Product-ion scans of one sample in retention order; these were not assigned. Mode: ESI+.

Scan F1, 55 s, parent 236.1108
(159.0652,1.00)|(190.1230,0.21)|(218.1176,0.16)|(218.0808,0.03)|(208.0959,0.03)

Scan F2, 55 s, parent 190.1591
(190.1590,1.00)|(148.0867,0.03)|(166.9875,0.02)|(107.0489,0.02)|(84.9596,0.01)

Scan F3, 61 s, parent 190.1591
(190.1590,1.00)|(172.0957,0.03)|(172.0395,0.02)|(107.0494,0.02)|(120.9127,0.02)
(84.0436,0.02)|(81.1167,0.01)|(104.9865,0.01)

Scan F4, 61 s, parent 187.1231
(187.1224,1.00)|(88.0216,0.28)|(163.9397,0.03)|(123.9448,0.03)|(83.0854,0.03)
(128.9502,0.03)|(105.9344,0.03)|(181.9497,0.02)|(90.9477,0.02)|(169.0856,0.02)

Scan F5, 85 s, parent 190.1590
(190.1589,1.00)|(172.0390,0.02)|(160.1121,0.02)|(162.0542,0.02)|(140.9727,0.01)
(107.0492,0.01)|(89.9335,0.01)

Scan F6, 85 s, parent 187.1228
(187.1227,1.00)|(88.0216,0.46)|(83.0857,0.11)|(163.9404,0.05)|(170.1167,0.04)
(90.9478,0.04)|(118.9676,0.03)|(128.9505,0.03)

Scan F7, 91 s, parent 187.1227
(187.1227,1.00)|(88.0216,0.30)|(163.9401,0.03)|(83.0854,0.02)|(105.9348,0.02)
(128.9500,0.02)|(146.9602,0.02)|(110.9520,0.02)|(90.9474,0.02)|(88.0562,0.02)
(98.1206,0.02)

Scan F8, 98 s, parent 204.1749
(204.1747,1.00)|(186.0543,0.05)|(186.1279,0.05)|(187.0499,0.03)|(122.0601,0.03)
(146.0969,0.03)

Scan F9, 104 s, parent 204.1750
(204.1747,1.00)|(186.0551,0.02)|(186.1275,0.02)|(160.1120,0.02)|(186.0920,0.02)
(158.0963,0.01)|(98.0604,0.01)|(176.1427,0.01)

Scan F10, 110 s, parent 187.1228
(187.1225,1.00)|(88.0215,0.48)|(127.0388,0.19)|(111.0441,0.10)|(83.0857,0.05)
(128.9506,0.04)|(123.0807,0.04)|(99.0441,0.03)|(105.9345,0.03)|(163.9409,0.03)
(95.0852,0.02)

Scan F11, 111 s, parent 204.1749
(204.1745,1.00)|(186.0551,0.10)|(176.1070,0.03)|(186.0922,0.02)|(84.9600,0.02)

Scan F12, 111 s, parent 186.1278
(186.1275,1.00)|(84.9596,0.11)|(126.0910,0.08)|(168.1019,0.07)|(140.1066,0.06)
(163.0018,0.03)|(135.0073,0.02)|(102.9704,0.02)|(81.0701,0.01)|(154.9794,0.01)
(168.0104,0.01)|(116.9964,0.01)|(135.9093,0.01)|(88.9330,0.01)

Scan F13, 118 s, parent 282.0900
(282.0890,1.00)|(206.0390,0.52)|(207.0425,0.51)|(124.0869,0.34)|(125.0905,0.29)
(158.0065,0.23)|(159.0103,0.17)|(108.0442,0.15)|(109.0474,0.14)|(214.1157,0.07)
(264.1201,0.06)|(205.0462,0.03)|(205.0851,0.03)|(247.0972,0.02)

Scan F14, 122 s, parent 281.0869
(281.0869,1.00)|(206.0390,0.95)|(124.0869,0.57)|(158.0068,0.38)|(108.0444,0.27)
(205.0470,0.09)|(213.1134,0.08)|(204.0438,0.06)|(157.0152,0.05)|(125.0905,0.05)
(92.0495,0.05)|(122.0711,0.04)|(156.0113,0.03)|(109.0477,0.02)

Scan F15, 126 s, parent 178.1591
(178.1589,1.00)|(119.0491,0.17)|(88.0215,0.08)|(91.0542,0.06)|(131.9743,0.02)
(85.0121,0.01)

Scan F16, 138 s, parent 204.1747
(204.1745,1.00)|(189.0774,0.08)|(186.0545,0.03)|(177.0658,0.02)|(186.0908,0.02)
(84.9597,0.02)|(95.0854,0.02)

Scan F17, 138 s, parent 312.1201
(312.1228,1.00)|(280.0964,0.35)|(252.1016,0.21)|(295.1175,0.05)|(231.1013,0.04)
(238.0861,0.03)|(249.1117,0.03)|(277.1068,0.03)|(237.0775,0.02)|(203.1067,0.01)
(250.0862,0.01)|(294.1357,0.01)|(175.1121,0.01)|(224.0710,0.01)

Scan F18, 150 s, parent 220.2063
(220.2059,1.00)|(202.0319,0.06)|(202.0858,0.04)|(160.0761,0.03)|(202.1226,0.02)
(192.1014,0.01)|(151.0926,0.01)|(164.1420,0.01)|(96.0987,0.01)|(90.8682,0.01)

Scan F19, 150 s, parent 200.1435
(200.1435,1.00)|(140.1071,0.07)|(182.1167,0.07)|(126.0914,0.06)|(128.9506,0.05)
(154.1226,0.04)|(146.9613,0.04)|(171.1040,0.02)|(125.9610,0.02)|(135.9448,0.01)
(88.9687,0.01)|(75.1000,0.01)|(158.9622,0.01)|(176.9722,0.01)

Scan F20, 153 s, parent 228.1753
(228.1746,1.00)|(186.0915,0.04)|(123.0797,0.03)|(141.0909,0.03)|(211.0961,0.03)
(211.1329,0.02)|(165.0914,0.02)

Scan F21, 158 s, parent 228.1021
(186.0912,1.00)|(228.1022,0.11)

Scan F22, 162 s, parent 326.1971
(150.0772,1.00)|(291.1227,0.44)|(245.1159,0.33)|(217.1220,0.30)|(309.1322,0.29)
(263.1278,0.28)|(291.1579,0.23)|(308.1511,0.12)|(227.1065,0.12)|(199.1117,0.09)
(245.1544,0.09)|(273.1480,0.08)|(203.1064,0.08)|(225.2605,0.07)

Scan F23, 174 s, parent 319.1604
(219.1129,1.00)|(162.0914,0.90)|(191.1179,0.35)|(160.0755,0.23)|(174.0914,0.15)
(136.0757,0.14)|(301.1430,0.10)|(190.0866,0.10)|(227.1420,0.10)|(301.1052,0.10)
(255.1381,0.10)|(188.0703,0.04)|(213.1275,0.04)|(185.0709,0.04)

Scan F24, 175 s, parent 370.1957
(294.1245,1.00)|(370.2011,0.75)|(310.1194,0.57)|(325.1436,0.55)|(335.1483,0.16)
(295.0971,0.15)|(279.0996,0.14)|(289.1430,0.09)|(136.0619,0.09)|(317.1740,0.08)
(353.1595,0.08)|(307.1518,0.06)|(261.1499,0.05)|(317.1388,0.05)

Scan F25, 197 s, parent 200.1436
(200.1432,1.00)|(128.9507,0.08)|(146.9612,0.03)|(81.0699,0.02)|(158.8192,0.01)
(94.0029,0.01)

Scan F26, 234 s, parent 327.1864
(327.1853,1.00)|(309.1734,0.99)|(291.1638,0.12)|(135.1165,0.04)|(95.0856,0.03)
(121.1011,0.03)|(199.1482,0.02)|(125.0952,0.02)|(232.8595,0.02)|(267.1781,0.02)
(299.1627,0.02)

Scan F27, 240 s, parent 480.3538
(293.2108,1.00)|(399.2737,0.79)|(275.2011,0.49)|(417.2816,0.43)|(325.2368,0.38)
(163.1130,0.24)|(105.0699,0.23)|(238.9553,0.23)|(127.0996,0.21)|(394.4050,0.20)

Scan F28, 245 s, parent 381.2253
(381.2227,1.00)|(345.2026,0.04)|(340.2272,0.03)|(135.1172,0.03)|(177.0930,0.02)

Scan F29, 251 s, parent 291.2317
(135.1166,1.00)|(121.1011,0.90)|(95.0855,0.43)|(81.0701,0.43)|(93.0698,0.39)
(273.1851,0.39)|(159.1170,0.29)|(107.0856,0.28)|(119.0855,0.26)|(147.1171,0.23)
(149.1322,0.22)|(79.0543,0.12)|(185.1317,0.12)|(273.1497,0.12)

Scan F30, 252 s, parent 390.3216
(121.1011,1.00)|(359.1473,0.87)|(373.2007,0.87)|(109.1011,0.75)|(355.1898,0.75)
(277.2164,0.71)|(139.1109,0.66)|(167.1059,0.64)|(145.1015,0.64)|(93.0696,0.61)
(95.0855,0.60)|(245.2032,0.56)|(81.0700,0.54)|(339.9680,0.50)

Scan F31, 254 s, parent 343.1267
(149.0597,1.00)|(240.2322,0.62)|(91.0543,0.06)|(328.0934,0.04)|(93.0697,0.03)
(325.1786,0.02)|(313.0704,0.02)|(299.0911,0.02)|(327.0866,0.02)

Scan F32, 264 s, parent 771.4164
(771.4166,1.00)|(454.2769,0.14)|(387.2000,0.12)|(700.3823,0.10)|(727.3898,0.10)
(256.1412,0.09)|(500.2844,0.09)|(656.3506,0.07)|(456.2548,0.05)|(654.3704,0.05)
(610.3470,0.05)|(341.1937,0.04)|(369.1909,0.02)|(343.1737,0.02)

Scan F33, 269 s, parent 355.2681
(150.0774,1.00)|(151.0817,0.36)|(355.2683,0.20)

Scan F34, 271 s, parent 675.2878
(135.0803,1.00)|(209.1167,0.72)|(245.1170,0.59)|(227.1066,0.53)|(263.0981,0.43)
(395.1854,0.33)|(261.1122,0.12)|(185.0956,0.07)|(315.1289,0.06)|(107.0492,0.06)
(199.1115,0.06)|(675.2815,0.05)|(377.1768,0.04)|(187.0757,0.04)

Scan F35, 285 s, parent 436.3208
(436.3246,1.00)|(418.3106,0.42)|(132.0807,0.36)|(121.1013,0.03)|(401.2306,0.02)
(95.0855,0.01)|(394.2758,0.01)|(150.0920,0.01)|(146.0966,0.01)|(157.1013,0.01)
(135.1165,0.01)

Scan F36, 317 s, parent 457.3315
(229.1223,1.00)|(277.1432,0.99)|(181.1223,0.86)|(313.1796,0.67)|(259.1326,0.61)
(457.3275,0.60)|(95.0855,0.60)|(111.0440,0.56)|(135.1167,0.56)|(107.0856,0.49)
(109.1014,0.47)|(121.1011,0.45)|(231.1381,0.44)|(145.1011,0.43)

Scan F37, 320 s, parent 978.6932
(131.0703,1.00)|(103.0754,0.16)|(117.0911,0.12)|(189.1121,0.05)|(175.1332,0.04)
(447.3488,0.03)

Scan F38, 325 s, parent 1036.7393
(131.0702,1.00)|(103.0753,0.15)|(117.0909,0.10)|(189.1123,0.04)|(175.1327,0.04)
(447.3466,0.03)|(115.0752,0.03)

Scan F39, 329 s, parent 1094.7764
(131.0702,1.00)|(103.0753,0.15)|(117.0909,0.14)|(189.1123,0.04)|(175.1332,0.04)
(447.3456,0.03)

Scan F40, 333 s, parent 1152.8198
(131.0702,1.00)|(103.0753,0.15)|(117.0909,0.12)|(189.1120,0.05)|(175.1329,0.04)
(447.3465,0.03)|(115.0753,0.03)

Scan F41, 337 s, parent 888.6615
(157.1223,1.00)|(99.0804,0.48)|(115.0751,0.35)|(81.0700,0.20)|(117.0908,0.15)
(101.0962,0.09)|(97.0648,0.08)|(175.1333,0.07)|(447.3448,0.06)|(215.1631,0.05)
(581.9610,0.05)|(83.0850,0.04)|(95.0860,0.04)

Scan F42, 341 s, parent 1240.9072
(103.0753,1.00)|(117.0912,0.26)|(161.1171,0.22)|(115.0752,0.19)|(101.0600,0.16)
(768.6807,0.06)|(175.1323,0.05)|(99.0802,0.05)|(749.8835,0.05)|(136.8945,0.04)
(975.6369,0.04)|(511.5528,0.04)|(304.1820,0.04)|(120.8876,0.04)

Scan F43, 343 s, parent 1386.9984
(133.0859,1.00)|(89.0597,0.71)|(191.1280,0.17)|(117.0908,0.13)|(87.0441,0.05)
(450.8624,0.04)|(536.8566,0.04)|(783.0773,0.04)|(239.9989,0.04)|(115.0756,0.04)
(130.1365,0.03)|(129.8451,0.03)

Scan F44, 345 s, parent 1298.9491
(103.0753,1.00)|(161.1170,0.32)|(117.0910,0.27)|(101.0597,0.15)|(175.1332,0.11)
(115.0752,0.11)|(87.0443,0.04)|(219.1598,0.04)|(943.1568,0.03)|(274.2037,0.03)
(271.1964,0.03)|(562.7721,0.03)|(148.1094,0.02)|(243.1042,0.02)

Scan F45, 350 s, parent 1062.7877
(157.1226,1.00)|(115.0754,0.47)|(99.0805,0.38)|(117.0908,0.18)|(81.0701,0.14)
(101.0961,0.14)|(175.1328,0.10)|(97.0650,0.10)|(159.1386,0.04)|(350.1268,0.03)
(233.1731,0.03)|(215.1667,0.03)|(133.0158,0.03)|(79.0545,0.03)

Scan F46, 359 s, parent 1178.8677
(157.1222,1.00)|(115.0752,0.48)|(99.0803,0.47)|(117.0911,0.25)|(81.0701,0.17)
(101.0960,0.09)|(215.1643,0.07)|(613.3395,0.06)|(97.0647,0.06)|(385.7742,0.05)
(87.0443,0.04)|(931.5223,0.04)|(175.1331,0.04)|(83.0490,0.04)

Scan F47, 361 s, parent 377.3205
(251.1794,1.00)|(83.0856,0.81)|(107.9728,0.69)|(157.1009,0.66)|(81.0700,0.64)
(206.8629,0.57)|(217.9427,0.50)|(278.2231,0.50)

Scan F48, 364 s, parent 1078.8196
(173.1538,1.00)|(115.1118,0.59)|(117.0909,0.47)|(231.1962,0.11)|(101.0962,0.10)
(447.3479,0.05)|(175.1324,0.04)|(448.3487,0.04)|(115.0755,0.03)|(274.7288,0.03)
(532.4299,0.03)|(97.1013,0.03)|(1063.1549,0.03)|(262.9018,0.02)

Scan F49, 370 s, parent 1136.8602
(173.1540,1.00)|(115.1119,0.65)|(117.0910,0.49)|(231.1941,0.08)|(101.0960,0.07)
(447.3492,0.07)|(175.1327,0.05)|(367.9394,0.05)|(97.1012,0.05)|(343.6765,0.05)
(110.9571,0.04)|(78.9006,0.04)|(146.8531,0.04)|(78.8854,0.04)

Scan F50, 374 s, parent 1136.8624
(173.1538,1.00)|(115.1120,0.72)|(117.0909,0.57)|(115.0756,0.10)|(101.0962,0.09)
(836.2535,0.06)|(498.7376,0.06)|(605.2977,0.06)|(645.0078,0.06)|(602.2604,0.06)
(175.1331,0.06)|(101.9347,0.05)|(271.9273,0.05)

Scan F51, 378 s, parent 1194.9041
(173.1536,1.00)|(115.1117,0.61)|(117.0910,0.47)|(101.0960,0.10)|(175.1337,0.07)
(115.0757,0.07)|(447.3428,0.06)|(347.0698,0.05)|(951.3019,0.05)|(170.0870,0.05)

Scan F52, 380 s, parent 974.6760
(125.0960,1.00)|(143.1066,0.36)|(97.0647,0.32)|(97.1012,0.16)|(267.1949,0.07)
(111.0805,0.07)|(115.0756,0.06)|(285.2068,0.06)|(239.1631,0.05)|(320.6857,0.04)
(151.8226,0.04)|(450.7577,0.04)|(756.9769,0.04)|(568.8868,0.04)

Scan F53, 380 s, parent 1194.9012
(173.1537,1.00)|(115.1117,0.59)|(117.0910,0.53)|(101.0959,0.08)|(175.1326,0.08)
(115.0753,0.05)|(99.0804,0.05)|(622.5029,0.04)|(231.1938,0.04)|(794.9998,0.04)
(1091.6912,0.04)|(220.9206,0.04)|(495.0909,0.04)|(570.6411,0.04)

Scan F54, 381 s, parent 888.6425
(125.0961,1.00)|(143.1067,0.43)|(97.1012,0.24)|(267.1957,0.10)|(285.2054,0.05)
(83.0857,0.04)

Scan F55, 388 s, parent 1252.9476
(173.1538,1.00)|(115.1118,0.55)|(117.0909,0.42)|(101.0963,0.08)|(549.0530,0.08)
(718.1226,0.07)|(175.1337,0.07)|(173.8894,0.07)|(115.0752,0.06)|(99.0802,0.06)

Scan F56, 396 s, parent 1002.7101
(125.0961,1.00)|(143.1067,0.43)|(97.1012,0.15)|(267.1956,0.11)|(97.0648,0.07)
(111.0805,0.06)|(285.2048,0.05)|(83.0857,0.03)|(107.0855,0.02)|(115.0753,0.02)
(129.0913,0.02)|(239.1635,0.02)

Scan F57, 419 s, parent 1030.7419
(125.0962,1.00)|(143.1068,0.46)|(97.1013,0.21)|(267.1959,0.09)|(285.2070,0.08)
(83.0859,0.04)|(81.0702,0.03)

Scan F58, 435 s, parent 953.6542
(953.6533,1.00)|(231.0833,0.14)|(763.5674,0.11)|(157.0476,0.09)|(701.5692,0.08)
(213.0735,0.04)|(189.9485,0.02)|(102.9488,0.02)|(222.0594,0.02)

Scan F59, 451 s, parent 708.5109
(495.2658,1.00)|(439.2034,0.53)|(551.3285,0.39)|(607.3909,0.38)|(383.1405,0.29)
(663.4543,0.24)|(327.0776,0.12)|(596.4744,0.04)

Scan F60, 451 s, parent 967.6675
(967.6739,1.00)|(777.5823,0.17)|(715.5804,0.10)|(231.0834,0.08)|(257.7238,0.06)
(841.1213,0.05)|(81.0133,0.05)|(227.9919,0.05)|(103.8732,0.04)|(239.2316,0.04)
(75.0132,0.04)

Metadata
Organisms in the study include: Pseudomonas, Bacillus, Melon
MS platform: Q Exactive
Material: soil
Treatment: uninoculated control
Title: bacterized plants
Tags: Bacterized plants
Accession: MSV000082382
